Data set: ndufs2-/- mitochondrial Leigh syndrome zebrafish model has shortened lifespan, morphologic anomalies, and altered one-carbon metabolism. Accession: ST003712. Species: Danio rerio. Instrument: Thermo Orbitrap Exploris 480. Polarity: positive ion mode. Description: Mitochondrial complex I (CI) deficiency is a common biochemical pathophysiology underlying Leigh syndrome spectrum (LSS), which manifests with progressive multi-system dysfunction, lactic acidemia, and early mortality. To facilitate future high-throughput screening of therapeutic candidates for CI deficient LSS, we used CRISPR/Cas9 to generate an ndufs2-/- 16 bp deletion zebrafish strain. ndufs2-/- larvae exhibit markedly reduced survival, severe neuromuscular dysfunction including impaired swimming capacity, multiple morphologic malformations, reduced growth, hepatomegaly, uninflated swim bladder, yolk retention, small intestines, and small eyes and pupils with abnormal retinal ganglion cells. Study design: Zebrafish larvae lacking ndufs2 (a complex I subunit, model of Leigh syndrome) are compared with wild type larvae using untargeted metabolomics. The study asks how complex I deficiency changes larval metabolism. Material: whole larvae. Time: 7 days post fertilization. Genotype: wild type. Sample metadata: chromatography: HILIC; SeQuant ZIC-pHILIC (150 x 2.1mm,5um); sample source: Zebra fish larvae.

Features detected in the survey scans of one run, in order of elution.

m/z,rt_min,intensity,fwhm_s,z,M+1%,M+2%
163.133,7.67,1.9e5,61,-,-,-
749.380,7.67,1.4e5,10,-,-,-
1025.104,7.67,1.2e5,8,-,-,-
708.711,7.69,3.9e5,16,-,-,-
914.068,7.69,1.9e5,6,-,-,-
760.586,7.69,1.7e5,28,-,-,-
247.129,7.69,1.7e5,10,-,-,-
647.136,7.72,9.8e5,6,-,-,-
772.151,7.72,8.8e5,6,-,-,-
897.166,7.72,7.9e5,6,-,-,-
930.422,7.72,5.5e5,21,-,-,-
628.318,7.72,2.1e5,14,-,-,-
226.777,7.72,1.9e5,13,-,-,-
272.018,7.72,1.9e5,27,-,-,-
914.148,7.74,8.8e5,9,1,29,-
789.133,7.74,8.6e5,9,1,32,-
130.048,7.74,7.7e5,4,-,-,-
708.377,7.74,7.2e5,24,-,-,-
130.048,7.74,5.8e5,10,-,-,-
265.086,7.74,5.4e5,7,-,-,-
1039.162,7.74,3.2e5,11,-,-,-
880.946,7.74,2.5e5,19,2,101,-
161.092,7.74,2.1e5,20,-,-,-
150.059,7.74,2.0e5,30,-,-,-
201.016,7.74,1.9e5,10,-,-,-
190.083,7.74,1.7e5,6,-,-,-
144.066,7.74,1.5e5,26,-,-,-
294.061,7.74,1.4e5,9,-,-,-
205.130,7.76,1.4e6,13,-,-,-
189.124,7.76,7.0e5,11,-,-,-
171.077,7.76,6.4e5,10,-,-,-
836.398,7.76,3.3e5,14,3,119,-
293.146,7.76,3.0e5,9,-,-,-
1198.238,7.76,2.1e5,14,-,-,-
1198.572,7.76,1.9e5,11,-,-,-
419.089,7.76,1.5e5,10,-,-,-
424.220,7.76,1.4e5,9,-,-,-
157.081,7.76,1.2e5,13,-,-,-
195.113,7.76,1.2e5,19,-,-,-
112.112,7.76,1.1e5,7,-,-,-
185.033,7.79,9.5e5,14,-,-,-
428.037,7.79,9.4e5,10,-,-,-
930.924,7.79,7.7e5,13,-,-,-
385.727,7.79,5.9e5,17,2,61,-
129.066,7.79,3.6e5,9,-,-,-
936.129,7.79,3.5e5,7,-,-,-
795.187,7.79,3.3e5,7,-,-,-
233.114,7.79,3.2e5,11,-,-,-
170.058,7.79,2.9e5,19,-,-,-
359.204,7.79,2.7e5,13,-,-,-
827.088,7.79,2.5e5,7,-,-,-
315.116,7.79,2.5e5,4,-,-,-
576.300,7.79,2.5e5,14,-,-,-
239.149,7.79,2.0e5,63,-,-,-
136.112,7.79,2.0e5,11,-,-,-
849.071,7.79,2.0e5,7,-,-,-
537.794,7.79,1.9e5,14,-,-,-
136.062,7.79,1.8e5,24,-,-,-
1055.014,7.79,1.7e5,19,-,-,-
80.050,7.79,1.0e5,11,-,-,-
123.056,7.81,1.5e6,7,-,-,-
702.073,7.81,1.2e6,10,1,19,-
524.059,7.81,1.0e6,10,1,13,-
971.991,7.81,9.6e5,17,2,75,-
264.120,7.81,8.9e5,11,-,-,-
564.051,7.81,8.1e5,11,1,19,-
811.114,7.81,6.8e5,10,1,22,-
931.425,7.81,3.6e5,19,-,-,-
343.165,7.81,3.1e5,13,-,-,-
365.106,7.81,3.0e5,19,-,-,-
589.295,7.81,2.4e5,11,-,-,-
316.056,7.81,1.9e5,10,-,-,-
580.025,7.81,1.9e5,11,-,-,-
650.397,7.81,1.8e5,20,-,-,-
1010.999,7.81,1.4e5,11,-,-,-
756.900,7.81,1.4e5,9,-,-,-
677.842,7.81,1.2e5,14,-,-,-
386.240,7.81,1.2e5,6,-,-,-
147.080,7.83,5.6e5,13,-,-,-
229.119,7.83,4.0e5,10,-,-,-
191.041,7.83,3.2e5,11,-,-,-
175.108,7.83,3.1e5,9,-,-,-
128.071,7.83,2.5e5,24,-,-,-
586.033,7.83,2.0e5,9,-,-,-
207.015,7.83,1.9e5,10,-,-,-
377.215,7.83,9.2e4,9,-,-,-
810.134,7.86,1.1e6,13,1,24,-
361.184,7.86,8.0e5,11,1,20,-
413.125,7.86,4.6e5,10,-,-,-
833.097,7.86,2.8e5,9,-,-,-
168.044,7.86,2.7e5,9,-,-,-
708.081,7.86,2.1e5,10,-,-,-
437.238,7.86,2.0e5,9,-,-,-
276.156,7.86,2.0e5,9,-,-,-
338.183,7.86,1.1e5,9,-,-,-
152.049,7.88,1.0e6,10,-,-,-
461.248,7.88,7.0e5,13,1,20,-
169.986,7.88,4.2e5,14,-,-,-
374.131,7.88,3.4e5,11,-,-,-
395.720,7.88,2.9e5,11,-,-,-
